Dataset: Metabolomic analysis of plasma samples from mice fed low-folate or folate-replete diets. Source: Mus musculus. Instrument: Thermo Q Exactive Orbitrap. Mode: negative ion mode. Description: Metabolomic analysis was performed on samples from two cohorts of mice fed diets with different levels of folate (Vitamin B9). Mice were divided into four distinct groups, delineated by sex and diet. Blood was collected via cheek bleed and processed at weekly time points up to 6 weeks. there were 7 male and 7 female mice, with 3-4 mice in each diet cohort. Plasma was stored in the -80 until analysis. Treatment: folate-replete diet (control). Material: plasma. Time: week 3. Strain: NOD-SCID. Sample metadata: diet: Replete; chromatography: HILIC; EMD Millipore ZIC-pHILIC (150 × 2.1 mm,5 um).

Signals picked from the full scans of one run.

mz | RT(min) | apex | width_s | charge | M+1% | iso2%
96.970 | 13.59 | 2.5e5 | 94 | - | - | -
219.067 | 13.59 | 9.5e4 | 22 | - | - | -
331.185 | 13.59 | 6.7e4 | 16 | 1 | 24 | -
181.060 | 13.59 | 6.4e4 | 19 | - | - | -
427.010 | 13.59 | 4.8e4 | 23 | 1 | 24 | -
433.146 | 13.59 | 4.1e4 | 18 | - | - | -
251.063 | 13.61 | 6.6e4 | 22 | - | - | -
334.143 | 13.61 | 4.2e4 | 21 | - | - | -
307.030 | 13.61 | 3.8e4 | 29 | - | - | -
381.204 | 13.61 | 3.7e4 | 89 | - | - | -
371.177 | 13.61 | 3.7e4 | 19 | - | - | -
347.162 | 13.61 | 3.4e4 | 16 | - | - | -
153.113 | 13.63 | 3.2e5 | 21 | - | - | -
146.102 | 13.63 | 3.2e5 | 21 | 1 | 7 | -
353.179 | 13.63 | 9.3e4 | 14 | - | - | -
146.096 | 13.63 | 4.1e4 | 19 | - | - | -
267.037 | 13.63 | 3.5e4 | 18 | - | - | -
320.064 | 13.65 | 5.6e4 | 25 | - | - | -
229.081 | 13.65 | 4.3e4 | 30 | - | - | -
327.078 | 13.65 | 4.1e4 | 27 | - | - | -
145.093 | 13.65 | 3.7e4 | 14 | - | - | -
448.991 | 13.65 | 3.4e4 | 25 | - | - | -
321.061 | 13.67 | 3.6e4 | 33 | - | - | -
413.134 | 13.67 | 3.3e4 | 18 | - | - | -
243.082 | 13.71 | 5.1e4 | 29 | - | - | -
321.201 | 13.73 | 1.0e5 | 24 | - | - | -
397.042 | 13.73 | 3.6e4 | 34 | - | - | -
309.054 | 13.73 | 3.5e4 | 30 | - | - | -
285.039 | 13.75 | 5.4e4 | 30 | - | - | -
80.965 | 13.77 | 2.7e5 | 36 | - | - | -
357.028 | 13.77 | 4.4e4 | 33 | - | - | -
228.932 | 13.88 | 7.7e4 | 18 | - | - | -
78.959 | 13.88 | 5.6e4 | 57 | - | - | -
80.965 | 13.94 | 2.7e5 | 14 | - | - | -
294.180 | 13.94 | 6.9e4 | 292 | - | - | -
329.013 | 13.96 | 3.2e4 | 11 | - | - | -
341.193 | 14.00 | 2.0e5 | 18 | - | - | -
91.022 | 14.02 | 3.5e5 | 27 | - | - | -
194.869 | 14.02 | 4.7e4 | 92 | - | - | -
121.030 | 14.04 | 2.6e5 | 20 | - | - | -
221.155 | 14.04 | 4.6e4 | 257 | - | - | -
196.867 | 14.04 | 4.5e4 | 89 | - | - | -
237.125 | 14.06 | 3.4e5 | 287 | - | - | -
342.196 | 14.06 | 4.0e4 | 18 | - | - | -
238.109 | 14.08 | 9.2e4 | 293 | - | - | -
347.070 | 14.08 | 3.8e4 | 20 | - | - | -
173.113 | 14.10 | 4.6e4 | 22 | - | - | -
251.053 | 14.10 | 3.8e4 | 22 | - | - | -
355.056 | 14.10 | 3.3e4 | 25 | - | - | -
138.094 | 14.12 | 3.1e5 | 8 | - | - | -
229.062 | 14.12 | 7.4e4 | 25 | - | - | -
213.085 | 14.12 | 7.1e4 | 20 | - | - | -
565.294 | 14.12 | 5.4e4 | 14 | - | - | -
317.025 | 14.12 | 4.3e4 | 28 | - | - | -
455.016 | 14.12 | 4.2e4 | 25 | - | - | -
385.174 | 14.12 | 3.9e4 | 14 | - | - | -
485.027 | 14.12 | 3.5e4 | 19 | - | - | -
121.030 | 14.14 | 2.3e5 | 5 | - | - | -
384.193 | 14.14 | 1.4e5 | 19 | 1 | 17 | -
521.328 | 14.14 | 1.3e5 | 11 | - | - | -
347.217 | 14.14 | 1.3e5 | 13 | 1 | 13 | -
391.181 | 14.14 | 1.3e5 | 19 | 1 | 15 | -
279.069 | 14.14 | 5.4e4 | 28 | - | - | -
401.189 | 14.14 | 4.8e4 | 17 | - | - | -
413.163 | 14.14 | 4.3e4 | 17 | - | - | -
205.095 | 14.16 | 1.5e5 | 24 | - | - | -
293.064 | 14.16 | 1.1e5 | 23 | - | - | -
295.034 | 14.16 | 4.9e4 | 24 | - | - | -
379.207 | 14.18 | 2.6e5 | 16 | 1 | 7 | -
235.079 | 14.18 | 2.6e5 | 28 | 1 | 8 | -
156.078 | 14.18 | 2.4e5 | 19 | 1 | 6 | -
174.102 | 14.18 | 1.0e5 | 22 | - | - | -
211.061 | 14.18 | 8.0e4 | 25 | - | - | -
182.110 | 14.18 | 7.7e4 | 19 | - | - | -
531.336 | 14.18 | 5.9e4 | 14 | - | - | -
362.149 | 14.18 | 5.4e4 | 25 | - | - | -
357.225 | 14.18 | 5.2e4 | 14 | - | - | -
315.046 | 14.18 | 3.5e4 | 29 | - | - | -
235.122 | 14.18 | 3.4e4 | 132 | - | - | -
167.108 | 14.18 | 3.2e4 | 194 | - | - | -
80.965 | 14.20 | 2.8e5 | 10 | - | - | -
253.077 | 14.20 | 5.3e4 | 25 | - | - | -
165.089 | 14.20 | 4.1e4 | 13 | - | - | -
194.034 | 14.20 | 3.6e4 | 22 | - | - | -
271.082 | 14.20 | 3.4e4 | 24 | - | - | -
301.051 | 14.22 | 1.3e5 | 31 | - | - | -
187.071 | 14.26 | 6.9e4 | 22 | - | - | -
245.087 | 14.26 | 5.1e4 | 23 | - | - | -
121.030 | 14.28 | 2.7e5 | 20 | - | - | -
80.965 | 14.28 | 2.6e5 | 5 | - | - | -
236.106 | 14.28 | 5.7e4 | 286 | - | - | -
91.022 | 14.32 | 3.8e5 | 31 | - | - | -
123.902 | 14.38 | 2.7e5 | 18 | - | - | -
145.099 | 14.42 | 2.8e5 | 5 | - | - | -
80.965 | 14.46 | 2.6e5 | 19 | - | - | -
123.902 | 14.48 | 2.5e5 | 46 | - | - | -
145.099 | 14.50 | 2.4e5 | 13 | - | - | -
121.030 | 14.54 | 2.5e5 | 5 | - | - | -
187.120 | 14.56 | 6.3e4 | 18 | - | - | -
114.936 | 14.56 | 6.3e4 | 47 | - | - | -
276.932 | 14.58 | 9.7e4 | 272 | - | - | -
165.092 | 14.58 | 7.0e4 | 297 | - | - | -
91.022 | 14.60 | 3.2e5 | 7 | - | - | -
246.992 | 14.60 | 8.1e4 | 16 | - | - | -
380.863 | 14.66 | 4.0e4 | 181 | - | - | -
121.030 | 14.70 | 2.6e5 | 18 | - | - | -
358.881 | 14.72 | 8.2e4 | 156 | - | - | -
80.965 | 14.74 | 2.5e5 | 16 | - | - | -
280.904 | 14.90 | 7.4e4 | 196 | - | - | -
206.047 | 14.96 | 7.4e4 | 212 | - | - | -
121.030 | 15.00 | 2.7e5 | 12 | - | - | -
220.937 | 15.02 | 7.0e4 | 209 | - | - | -
117.929 | 15.02 | 6.3e4 | 69 | - | - | -
91.022 | 15.06 | 3.4e5 | 12 | - | - | -
134.961 | 15.06 | 4.1e4 | 150 | - | - | -
272.884 | 15.08 | 2.9e5 | 99 | - | - | -
195.906 | 15.08 | 2.1e5 | 104 | - | - | -
273.883 | 15.08 | 6.2e4 | 91 | - | - | -
192.912 | 15.10 | 7.6e4 | 62 | - | - | -
156.955 | 15.10 | 6.7e4 | 199 | - | - | -
196.904 | 15.10 | 6.2e4 | 106 | - | - | -
91.022 | 15.14 | 3.3e5 | 9 | - | - | -
121.030 | 15.16 | 2.3e5 | 6 | - | - | -
274.881 | 15.18 | 3.9e4 | 121 | - | - | -
350.861 | 15.20 | 6.8e4 | 80 | - | - | -
121.030 | 15.22 | 2.3e5 | 5 | - | - | -
114.936 | 15.24 | 5.8e4 | 18 | - | - | -
134.919 | 15.28 | 4.3e4 | 11 | - | - | -
113.937 | 15.28 | 3.5e4 | 11 | - | - | -
114.933 | 15.30 | 2.0e5 | 10 | - | - | -
298.914 | 15.30 | 1.2e5 | 198 | - | - | -
91.022 | 15.33 | 3.4e5 | 13 | - | - | -
121.030 | 15.33 | 2.6e5 | 33 | - | - | -
311.902 | 15.41 | 4.6e4 | 153 | - | - | -
91.022 | 15.47 | 3.7e5 | 11 | - | - | -
294.889 | 15.47 | 4.7e4 | 163 | - | - | -
398.874 | 15.47 | 3.4e4 | 188 | - | - | -
277.145 | 15.47 | 3.2e4 | 210 | - | - | -
174.955 | 15.51 | 2.4e5 | 233 | - | - | -
310.903 | 15.51 | 2.1e5 | 164 | - | - | -
155.947 | 15.51 | 1.8e5 | 230 | - | - | -
233.925 | 15.51 | 1.6e5 | 199 | - | - | -
194.940 | 15.51 | 1.2e5 | 196 | - | - | -
293.891 | 15.51 | 7.3e4 | 154 | - | - | -
257.925 | 15.51 | 7.1e4 | 272 | - | - | -
136.992 | 15.59 | 4.2e4 | 141 | - | - | -
78.959 | 15.61 | 4.6e4 | 50 | - | - | -
125.900 | 15.65 | 7.7e4 | 32 | - | - | -
80.965 | 15.67 | 2.6e5 | 53 | - | - | -
208.935 | 15.67 | 1.3e5 | 142 | - | - | -
210.932 | 15.69 | 5.5e4 | 127 | - | - | -
140.966 | 15.73 | 5.0e4 | 205 | - | - | -
292.892 | 15.75 | 3.3e5 | 176 | - | - | -
158.926 | 15.75 | 8.1e4 | 22 | - | - | -
396.866 | 15.75 | 4.9e4 | 30 | - | - | -
337.899 | 15.75 | 4.6e4 | 108 | - | - | -
260.874 | 15.77 | 2.6e5 | 16 | - | - | -
282.856 | 15.77 | 1.1e5 | 18 | - | - | -
265.148 | 15.77 | 5.1e4 | 164 | - | - | -
118.942 | 15.77 | 4.2e4 | 22 | - | - | -
254.982 | 15.79 | 3.2e5 | 13 | 1 | 6 | -
370.870 | 15.79 | 9.3e4 | 98 | - | - | -
335.903 | 15.79 | 5.4e4 | 114 | - | - | -
78.959 | 15.79 | 4.1e4 | 11 | - | - | -
474.843 | 15.79 | 3.6e4 | 17 | 1 | 50 | -
388.893 | 15.79 | 3.3e4 | 27 | - | - | -
406.903 | 15.81 | 2.6e5 | 106 | 1 | 20 | 13
484.880 | 15.81 | 8.4e4 | 22 | 1 | 30 | 24
411.091 | 15.81 | 5.6e4 | 85 | - | - | -
562.859 | 15.81 | 4.2e4 | 12 | - | - | -
378.844 | 15.81 | 4.2e4 | 11 | - | - | -
414.877 | 15.81 | 3.6e4 | 17 | - | - | -
91.022 | 15.83 | 3.2e5 | 21 | - | - | -
318.859 | 15.83 | 1.2e5 | 16 | - | - | -
286.912 | 15.83 | 8.4e4 | 125 | - | - | -
139.007 | 15.85 | 3.3e5 | 157 | - | - | -
125.900 | 15.87 | 7.8e4 | 28 | - | - | -
467.142 | 15.87 | 6.1e4 | 97 | - | - | -
340.841 | 15.87 | 3.8e4 | 18 | - | - | -
91.022 | 15.95 | 3.3e5 | 15 | - | - | -
135.945 | 15.95 | 6.0e4 | 107 | - | - | -
121.030 | 15.99 | 2.5e5 | 16 | - | - | -
174.962 | 16.07 | 5.8e4 | 227 | - | - | -
398.825 | 16.13 | 3.5e4 | 16 | - | - | -
156.952 | 16.15 | 3.6e4 | 206 | - | - | -
187.062 | 16.15 | 3.2e4 | 267 | - | - | -
91.022 | 16.21 | 3.0e5 | 6 | - | - | -
121.030 | 16.28 | 2.4e5 | 13 | - | - | -
156.944 | 16.28 | 1.8e5 | 207 | - | - | -
288.909 | 16.28 | 3.9e4 | 114 | - | - | -
78.959 | 16.28 | 3.7e4 | 68 | - | - | -
91.022 | 16.30 | 3.3e5 | 5 | - | - | -
320.896 | 16.30 | 7.6e4 | 203 | - | - | -
121.030 | 16.40 | 2.3e5 | 8 | - | - | -
91.022 | 16.42 | 3.1e5 | 8 | - | - | -
170.997 | 16.48 | 2.8e5 | 183 | - | - | -
114.936 | 16.48 | 6.2e4 | 126 | - | - | -
212.835 | 16.48 | 3.8e4 | 121 | - | - | -
80.965 | 16.54 | 2.6e5 | 21 | - | - | -
313.932 | 16.54 | 5.6e4 | 93 | - | - | -
91.022 | 16.56 | 3.3e5 | 19 | - | - | -
250.948 | 16.56 | 1.1e5 | 194 | - | - | -
234.922 | 16.58 | 1.1e5 | 190 | - | - | -
80.965 | 16.62 | 2.6e5 | 8 | - | - | -
328.926 | 16.64 | 1.7e5 | 201 | - | - | -
121.030 | 16.68 | 2.4e5 | 10 | - | - | -
211.098 | 16.74 | 3.6e4 | 292 | - | - | -
173.958 | 16.76 | 3.6e5 | 231 | - | - | -
392.864 | 16.76 | 5.9e4 | 182 | - | - | -
205.833 | 16.76 | 3.4e4 | 118 | - | - | -
121.030 | 16.84 | 2.5e5 | 7 | - | - | -
91.022 | 16.88 | 2.9e5 | 16 | - | - | -
80.965 | 16.88 | 2.6e5 | 18 | - | - | -
91.022 | 17.00 | 2.9e5 | 9 | - | - | -
414.846 | 17.00 | 4.9e4 | 118 | - | - | -
122.968 | 17.02 | 1.6e5 | 172 | - | - | -
74.994 | 17.13 | 3.8e4 | 244 | - | - | -
121.030 | 17.15 | 2.4e5 | 11 | - | - | -
80.965 | 17.17 | 2.6e5 | 11 | - | - | -
90.971 | 17.17 | 1.5e5 | 324 | - | - | -
336.869 | 17.17 | 4.4e4 | 166 | - | - | -
234.933 | 17.17 | 3.3e4 | 84 | - | - | -
314.887 | 17.19 | 9.9e4 | 190 | 1 | 18 | -
121.030 | 17.27 | 2.5e5 | 17 | - | - | -
180.959 | 17.27 | 9.7e4 | 195 | - | - | -
154.960 | 17.27 | 7.5e4 | 195 | - | - | -
172.970 | 17.27 | 6.6e4 | 187 | - | - | -
214.833 | 17.33 | 3.9e4 | 131 | - | - | -
132.868 | 17.35 | 3.9e4 | 137 | - | - | -
116.960 | 17.45 | 4.2e4 | 320 | - | - | -
312.012 | 17.47 | 6.5e4 | 118 | - | - | -
436.828 | 17.47 | 3.4e4 | 91 | - | - | -
94.993 | 17.49 | 1.8e5 | 127 | - | - | -
360.889 | 17.49 | 3.4e4 | 56 | - | - | -
121.030 | 17.51 | 2.3e5 | 6 | - | - | -
354.880 | 17.51 | 4.5e4 | 83 | - | - | -
194.953 | 17.51 | 3.2e4 | 78 | - | - | -
140.978 | 17.53 | 1.5e5 | 70 | - | - | -
222.916 | 17.53 | 1.2e5 | 192 | - | - | -
254.919 | 17.53 | 7.9e4 | 144 | - | - | -
138.942 | 17.55 | 3.7e4 | 182 | - | - | -
246.930 | 17.57 | 8.6e4 | 66 | - | - | -
178.934 | 17.57 | 4.6e4 | 92 | - | - | -
91.022 | 17.59 | 3.0e5 | 7 | - | - | -
169.099 | 17.59 | 9.8e4 | 318 | - | - | -
312.900 | 17.61 | 3.5e4 | 127 | - | - | -
262.908 | 17.63 | 8.0e4 | 86 | - | - | -
376.862 | 17.63 | 5.5e4 | 41 | - | - | -
224.916 | 17.63 | 3.2e4 | 108 | - | - | -
244.906 | 17.65 | 1.2e5 | 50 | - | - | -
310.878 | 17.65 | 1.1e5 | 28 | - | - | -
416.842 | 17.67 | 7.9e4 | 8 | - | - | -
350.871 | 17.67 | 7.7e4 | 13 | - | - | -
328.880 | 17.67 | 6.4e4 | 32 | - | - | -
417.976 | 17.67 | 4.6e4 | 11 | - | - | -
394.852 | 17.67 | 4.5e4 | 9 | - | - | -
94.993 | 17.69 | 1.8e5 | 16 | - | - | -
456.835 | 17.69 | 5.9e4 | 7 | - | - | -
291.896 | 17.69 | 5.8e4 | 6 | - | - | -
434.857 | 17.69 | 5.7e4 | 11 | - | - | -
434.844 | 17.69 | 3.3e4 | 8 | - | - | -
474.849 | 17.69 | 3.2e4 | 7 | - | - | -
384.877 | 17.71 | 1.2e5 | 6 | - | - | -
417.863 | 17.71 | 6.8e4 | 12 | 1 | 40 | -
540.821 | 17.71 | 5.8e4 | 8 | - | - | -
344.878 | 17.71 | 5.6e4 | 14 | - | - | -
646.787 | 17.71 | 5.3e4 | 5 | - | - | -
408.856 | 17.71 | 5.2e4 | 10 | - | - | -
373.886 | 17.71 | 4.9e4 | 6 | - | - | -
640.782 | 17.71 | 4.3e4 | 6 | - | - | -
331.895 | 17.71 | 4.0e4 | 7 | - | - | -
364.874 | 17.71 | 3.9e4 | 6 | - | - | -
397.860 | 17.73 | 5.6e4 | 6 | - | - | -
351.891 | 17.73 | 4.7e4 | 8 | - | - | -
799.732 | 17.73 | 4.4e4 | 5 | - | - | -
450.843 | 17.73 | 4.1e4 | 5 | - | - | -
375.870 | 17.73 | 3.4e4 | 6 | - | - | -
840.707 | 17.73 | 3.3e4 | 7 | - | - | -
123.902 | 17.75 | 2.5e5 | 150 | - | - | -
80.012 | 17.75 | 1.8e5 | 5 | - | - | -
852.720 | 17.75 | 6.2e4 | 7 | - | - | -
788.741 | 17.75 | 5.5e4 | 8 | - | - | -
336.890 | 17.75 | 4.1e4 | 7 | - | - | -
735.756 | 17.75 | 4.0e4 | 5 | - | - | -
125.900 | 17.77 | 9.9e4 | 45 | - | - | -
127.898 | 17.77 | 4.6e4 | 119 | - | - | -
894.706 | 17.77 | 3.3e4 | 5 | - | - | -
860.053 | 17.79 | 1.7e5 | 29 | - | - | -
873.383 | 17.79 | 1.7e5 | 11 | - | - | -
683.443 | 17.79 | 1.3e5 | 30 | - | - | -
878.715 | 17.79 | 6.9e4 | 5 | - | - | -
790.077 | 17.79 | 5.8e4 | 7 | - | - | -
194.869 | 17.79 | 5.3e4 | 147 | - | - | -
789.409 | 17.81 | 2.2e5 | 9 | - | - | -
334.888 | 17.81 | 8.5e4 | 4 | - | - | -
803.073 | 17.81 | 6.1e4 | 7 | - | - | -
719.099 | 17.81 | 4.0e4 | 6 | - | - | -
825.064 | 17.83 | 1.2e5 | 9 | - | - | -
944.027 | 17.83 | 7.1e4 | 11 | - | - | -
80.965 | 17.85 | 3.1e5 | 62 | - | - | -
898.209 | 17.85 | 9.6e4 | 9 | - | - | -
860.385 | 17.85 | 8.6e4 | 10 | - | - | -
838.395 | 17.85 | 6.1e4 | 10 | - | - | -
483.947 | 17.85 | 4.0e4 | 6 | - | - | -
171.961 | 17.87 | 2.8e5 | 21 | - | - | -
874.051 | 17.87 | 7.7e4 | 6 | - | - | -
122.961 | 17.87 | 7.3e4 | 6 | - | - | -
185.972 | 17.89 | 1.5e5 | 17 | - | - | -
266.929 | 17.89 | 1.2e5 | 29 | - | - | -
246.898 | 17.89 | 1.0e5 | 10 | - | - | -
286.891 | 17.89 | 9.7e4 | 6 | - | - | -
184.964 | 17.89 | 9.4e4 | 16 | - | - | -
107.934 | 17.89 | 9.2e4 | 39 | - | - | -
116.935 | 17.89 | 6.1e4 | 17 | - | - | -
666.282 | 17.91 | 1.8e5 | 18 | - | - | -
983.677 | 17.91 | 1.5e5 | 19 | - | - | -
123.004 | 17.91 | 9.2e4 | 22 | - | - | -
908.712 | 17.93 | 3.5e5 | 17 | - | - | -
295.406 | 17.93 | 3.4e5 | 13 | - | - | -
121.030 | 17.93 | 2.8e5 | 64 | - | - | -
122.963 | 17.93 | 2.3e5 | 14 | - | - | -
719.266 | 17.93 | 2.2e5 | 12 | 2 | 131 | -
633.297 | 17.93 | 1.8e5 | 16 | - | - | -
932.698 | 17.93 | 1.4e5 | 20 | - | - | -
142.983 | 17.93 | 1.1e5 | 24 | - | - | -
845.730 | 17.93 | 1.0e5 | 23 | - | - | -
180.926 | 17.93 | 8.4e4 | 9 | - | - | -
306.922 | 17.93 | 8.1e4 | 20 | - | - | -
188.871 | 17.93 | 8.0e4 | 20 | - | - | -
372.894 | 17.93 | 7.9e4 | 10 | - | - | -
335.059 | 17.93 | 6.4e4 | 15 | - | - | -
416.900 | 17.95 | 3.6e5 | 16 | - | - | -
767.418 | 17.95 | 3.1e5 | 6 | - | - | -
970.688 | 17.95 | 2.8e5 | 14 | - | - | -
91.640 | 17.95 | 2.6e5 | 14 | - | - | -
270.929 | 17.95 | 2.5e5 | 14 | - | - | -
182.989 | 17.95 | 2.3e5 | 20 | - | - | -
792.245 | 17.95 | 2.1e5 | 12 | - | - | -
686.281 | 17.95 | 1.8e5 | 20 | - | - | -
654.792 | 17.95 | 1.5e5 | 12 | - | - | -
315.403 | 17.95 | 1.3e5 | 7 | - | - | -
696.775 | 17.95 | 1.2e5 | 8 | - | - | -
124.002 | 17.95 | 1.1e5 | 22 | - | - | -
82.973 | 17.95 | 1.0e5 | 12 | - | - | -
103.413 | 17.95 | 9.9e4 | 9 | - | - | -
356.905 | 17.95 | 8.8e4 | 17 | - | - | -
189.008 | 17.95 | 8.0e4 | 21 | - | - | -
73.728 | 17.95 | 7.7e4 | 15 | - | - | -
83.726 | 17.95 | 7.2e4 | 15 | - | - | -
165.973 | 17.95 | 6.6e4 | 10 | - | - | -
70.313 | 17.95 | 4.8e4 | 9 | - | - | -
480.853 | 17.97 | 3.1e5 | 12 | - | - | -
256.927 | 17.97 | 2.9e5 | 17 | - | - | -
739.262 | 17.97 | 2.3e5 | 14 | - | - | -
613.301 | 17.97 | 2.1e5 | 13 | - | - | -
825.230 | 17.97 | 2.0e5 | 8 | - | - | -
772.249 | 17.97 | 1.9e5 | 15 | 2 | 81 | -
362.892 | 17.97 | 1.8e5 | 15 | - | - | -
389.878 | 17.97 | 1.6e5 | 13 | - | - | -
164.978 | 17.97 | 1.5e5 | 15 | - | - | -
183.984 | 17.97 | 8.7e4 | 16 | - | - | -
100.219 | 17.97 | 7.8e4 | 15 | - | - | -
758.759 | 17.98 | 3.7e5 | 15 | - | - | -
877.713 | 17.98 | 3.5e5 | 28 | - | - | -
802.741 | 17.98 | 3.2e5 | 28 | - | - | -
754.088 | 17.98 | 2.6e5 | 17 | - | - | -
580.314 | 17.98 | 2.2e5 | 10 | 2 | 64 | -
296.920 | 17.98 | 2.0e5 | 14 | - | - | -
732.095 | 17.98 | 2.0e5 | 23 | - | - | -
560.318 | 17.98 | 1.6e5 | 17 | 2 | 110 | -
878.214 | 17.98 | 1.1e5 | 22 | - | - | -
760.757 | 17.98 | 9.8e4 | 21 | - | - | -
522.864 | 17.98 | 8.6e4 | 20 | - | - | -
244.964 | 17.98 | 6.3e4 | 21 | - | - | -
269.928 | 18.00 | 3.9e5 | 17 | - | - | -
162.966 | 18.00 | 3.6e5 | 17 | - | - | -
482.871 | 18.00 | 2.7e5 | 16 | - | - | -
845.229 | 18.00 | 2.1e5 | 9 | - | - | -
268.919 | 18.00 | 1.8e5 | 15 | - | - | -
454.352 | 18.00 | 1.6e5 | 10 | - | - | -
237.932 | 18.00 | 1.4e5 | 18 | - | - | -
156.955 | 18.00 | 1.4e5 | 15 | - | - | -
343.897 | 18.00 | 1.3e5 | 17 | - | - | -
79.865 | 18.00 | 1.2e5 | 13 | - | - | -
402.885 | 18.00 | 1.2e5 | 10 | - | - | -
185.976 | 18.00 | 1.0e5 | 15 | - | - | -
100.002 | 18.00 | 1.0e5 | 16 | - | - | -
162.972 | 18.00 | 9.6e4 | 16 | - | - | -
162.936 | 18.00 | 8.3e4 | 8 | - | - | -
468.856 | 18.00 | 8.1e4 | 9 | - | - | -
720.769 | 18.00 | 7.6e4 | 10 | - | - | -
180.958 | 18.00 | 7.2e4 | 16 | - | - | -
803.407 | 18.00 | 7.1e4 | 22 | - | - | -
73.978 | 18.00 | 6.4e4 | 10 | - | - | -
82.087 | 18.00 | 5.5e4 | 15 | - | - | -
190.955 | 18.02 | 2.6e5 | 20 | - | - | -
115.077 | 18.02 | 2.3e5 | 125 | - | - | -
931.697 | 18.02 | 2.2e5 | 16 | - | - | -
895.373 | 18.02 | 1.5e5 | 26 | - | - | -
163.016 | 18.02 | 1.5e5 | 15 | - | - | -
